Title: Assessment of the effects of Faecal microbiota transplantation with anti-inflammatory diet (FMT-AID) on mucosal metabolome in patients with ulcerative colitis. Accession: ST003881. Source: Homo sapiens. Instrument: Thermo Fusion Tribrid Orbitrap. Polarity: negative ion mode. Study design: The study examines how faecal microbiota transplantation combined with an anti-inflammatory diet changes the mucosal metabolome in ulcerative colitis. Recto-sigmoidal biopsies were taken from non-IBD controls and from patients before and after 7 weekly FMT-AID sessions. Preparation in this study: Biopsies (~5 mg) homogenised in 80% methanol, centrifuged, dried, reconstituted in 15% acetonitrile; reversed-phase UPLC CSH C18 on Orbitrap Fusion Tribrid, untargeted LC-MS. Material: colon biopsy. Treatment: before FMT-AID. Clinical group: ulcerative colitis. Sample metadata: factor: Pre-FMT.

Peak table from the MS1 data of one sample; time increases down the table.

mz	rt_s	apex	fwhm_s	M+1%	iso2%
324.0321	230	1.8e4	57	-	-
347.0399	230	1.7e4	61	-	-
117.9189	230	7.0e3	20	-	-
147.0662	232	3.7e4	11	-	-
91.0132	232	3.7e4	9	-	-
544.2374	232	1.7e4	9	-	-
446.0035	232	9.7e3	30	-	-
412.2568	232	7.7e3	7	-	-
215.1401	232	7.5e3	9	-	-
359.1574	232	7.4e3	14	-	-
182.0458	233	4.7e4	14	-	-
267.0642	233	3.2e4	7	-	-
379.0567	233	2.5e4	41	-	-
453.0757	233	1.8e4	14	-	-
397.0315	235	1.2e5	11	13	10
268.0711	235	1.1e5	11	-	-
403.0485	235	8.4e4	12	15	-
557.1364	235	8.2e4	9	-	-
451.1208	235	7.0e4	18	22	-
326.0566	235	5.0e4	9	-	-
385.0095	235	4.2e4	9	-	-
365.0505	235	4.2e4	12	-	-
325.0324	235	3.2e4	12	-	-
465.0190	235	3.0e4	12	-	-
366.9988	235	2.6e4	9	-	-
283.0817	235	2.4e4	11	-	-
468.1109	235	2.3e4	9	-	-
387.0231	235	1.9e4	11	-	-
441.0919	235	1.7e4	9	-	-
471.0361	235	1.6e4	14	-	-
352.0512	235	1.5e4	11	-	-
66.7682	235	1.4e4	11	-	-
533.0064	235	1.1e4	12	-	-
387.0321	235	1.1e4	7	-	-
272.9674	235	9.4e3	64	-	-
550.1655	237	1.1e5	7	24	-
313.0395	237	9.1e4	9	20	-
365.0410	237	5.5e4	9	-	-
428.0883	237	4.9e4	9	-	-
318.0613	237	3.9e4	11	-	-
572.1475	237	3.6e4	7	-	-
345.0802	237	3.5e4	11	-	-
596.1710	237	3.3e4	7	-	-
630.1320	237	3.3e4	12	-	-
313.0791	237	3.2e4	9	-	-
399.1159	237	3.2e4	7	-	-
400.1840	237	3.1e4	12	-	-
461.9784	237	2.7e4	12	-	-
412.0426	237	2.5e4	11	-	-
479.9836	237	2.5e4	11	-	-
357.1055	237	2.5e4	11	-	-
427.0070	237	2.4e4	11	-	-
649.0683	237	2.3e4	11	-	-
267.1199	237	2.1e4	11	-	-
267.0622	237	1.9e4	7	-	-
418.0596	237	1.8e4	12	-	-
458.0990	237	1.7e4	7	-	-
400.0202	237	1.6e4	9	-	-
343.0897	237	1.6e4	9	-	-
380.0523	237	1.5e4	12	-	-
267.0849	237	1.5e4	11	-	-
415.0044	237	1.4e4	11	-	-
380.0601	237	1.3e4	28	-	-
406.9914	237	1.2e4	11	-	-
92.0076	237	1.2e4	425	-	-
480.0299	237	1.1e4	11	-	-
200.0565	237	1.1e4	39	-	-
501.9659	237	8.8e3	7	-	-
169.0869	237	8.5e3	99	-	-
547.1199	239	4.1e4	7	-	-
173.5385	239	3.3e4	14	-	-
489.2317	239	3.2e4	9	-	-
317.0451	239	2.9e4	11	-	-
532.1902	239	1.6e4	9	-	-
302.1359	239	1.1e4	30	-	-
568.3101	239	7.2e3	14	-	-
235.0824	240	6.7e4	11	-	-
142.0508	240	3.5e4	427	-	-
199.0224	240	2.8e4	14	-	-
408.1527	240	2.1e4	25	-	-
87.0450	240	2.0e4	14	-	-
173.0138	240	1.4e4	25	-	-
214.9875	240	1.3e4	9	-	-
364.0553	240	1.3e4	36	-	-
286.0253	240	1.3e4	25	-	-
221.0045	240	8.1e3	12	-	-
91.0012	242	3.7e4	7	-	-
268.1305	242	3.4e4	36	-	-
399.2000	242	1.8e4	20	-	-
141.0192	242	1.2e4	455	-	-
221.0820	242	1.0e4	21	-	-
246.9681	242	9.3e3	57	-	-
211.0725	242	8.3e3	7	-	-
169.0506	242	8.2e3	9	-	-
486.2208	244	1.0e5	11	19	-
340.1516	244	4.7e4	23	-	-
227.9949	244	3.6e4	16	-	-
397.1730	244	2.3e4	12	-	-
196.9855	244	1.7e4	48	-	-
70.0296	244	1.4e4	16	-	-
441.1993	244	1.2e4	11	-	-
259.9331	244	1.1e4	16	-	-
375.8782	244	8.0e3	9	-	-
194.9898	244	7.8e3	18	-	-
157.9009	244	7.7e3	20	-	-
411.1887	246	1.2e5	28	17	-
429.1265	246	9.3e4	9	16	-
207.0775	246	8.6e4	11	-	-
275.0652	246	4.7e4	11	-	-
244.9851	246	1.6e4	25	-	-
373.1003	246	1.6e4	9	-	-
329.1833	246	1.4e4	23	-	-
116.0174	246	1.3e4	16	-	-
337.0357	246	1.2e4	7	-	-
363.0480	246	1.2e4	41	-	-
466.1581	246	1.2e4	9	-	-
238.9969	246	8.8e3	87	-	-
142.9289	246	8.7e3	55	-	-
151.0260	246	7.8e3	11	-	-
356.8309	246	6.7e3	11	-	-
284.0719	248	6.2e4	12	-	-
91.0127	248	4.8e4	14	-	-
190.0509	248	4.0e4	11	-	-
266.0897	248	2.8e4	9	-	-
300.1202	248	2.7e4	12	-	-
471.2211	248	2.3e4	11	-	-
369.1305	248	2.2e4	11	-	-
170.0458	248	1.5e4	355	-	-
433.1707	248	1.5e4	32	-	-
497.5691	248	1.3e4	78	-	-
489.1841	248	1.3e4	14	-	-
355.2352	248	1.3e4	30	-	-
409.1369	248	1.1e4	7	-	-
137.0355	248	9.7e3	71	-	-
171.1026	248	8.2e3	114	-	-
418.0299	248	6.2e3	9	-	-
315.0836	249	3.5e4	9	-	-
465.5601	249	1.6e4	14	-	-
222.9849	249	1.5e4	55	-	-
295.0937	249	1.5e4	7	-	-
446.1896	249	1.3e4	9	-	-
220.0286	249	1.1e4	16	-	-
100.0038	249	7.3e3	14	-	-
320.0735	251	9.7e4	9	-	-
293.0548	251	7.2e4	9	-	-
231.0446	251	4.2e4	11	-	-
295.0518	251	2.1e4	7	-	-
434.0721	251	2.0e4	36	-	-
316.0610	251	1.9e4	7	-	-
308.1617	251	1.9e4	20	-	-
456.5550	251	1.6e4	21	-	-
185.0568	251	1.1e4	11	-	-
347.1099	251	9.7e3	7	-	-
242.1763	251	9.4e3	106	-	-
243.1352	251	9.2e3	14	-	-
112.0038	251	9.0e3	171	-	-
225.0170	251	8.6e3	16	-	-
423.1524	251	6.4e3	9	-	-
243.9471	251	6.2e3	14	-	-
115.0399	253	8.7e4	380	-	-
296.1002	253	7.2e4	7	-	-
351.1312	253	2.9e4	27	-	-
465.1742	253	2.4e4	27	-	-
495.1847	253	1.7e4	23	-	-
188.0564	255	7.7e4	21	-	-
651.3112	255	3.2e4	9	-	-
404.9822	255	2.9e4	18	-	-
457.2055	255	2.8e4	11	-	-
422.9873	255	2.4e4	18	-	-
552.2064	255	1.4e4	21	-	-
418.0971	255	1.3e4	61	-	-
430.2309	255	1.2e4	11	-	-
365.1832	255	1.0e4	16	-	-
555.1076	255	8.9e3	9	-	-
414.1997	256	6.6e4	20	19	-
216.0514	256	5.0e4	25	-	-
344.0403	256	4.4e4	52	-	-
312.0025	256	3.7e4	18	-	-
433.1230	256	3.4e4	9	-	-
299.0539	256	2.7e4	43	-	-
331.1625	256	2.7e4	16	-	-
354.1057	256	2.4e4	27	-	-
639.2386	256	1.7e4	13	-	-
313.9980	256	1.7e4	18	-	-
438.1632	256	1.6e4	23	-	-
376.9818	256	1.6e4	18	-	-
328.0455	256	1.5e4	16	-	-
508.2029	256	1.4e4	7	-	-
265.1196	256	9.7e3	7	-	-
400.1113	256	9.5e3	27	-	-
497.9923	256	7.9e3	11	-	-
354.9998	258	9.9e4	18	-	-
261.0552	258	4.8e4	9	-	-
279.0989	258	3.6e4	9	-	-
299.0685	258	2.7e4	11	-	-
205.0354	258	2.4e4	29	-	-
696.2600	258	2.1e4	11	-	-
357.1782	258	1.8e4	14	-	-
353.0205	258	1.2e4	14	-	-
232.9445	258	7.6e3	39	-	-
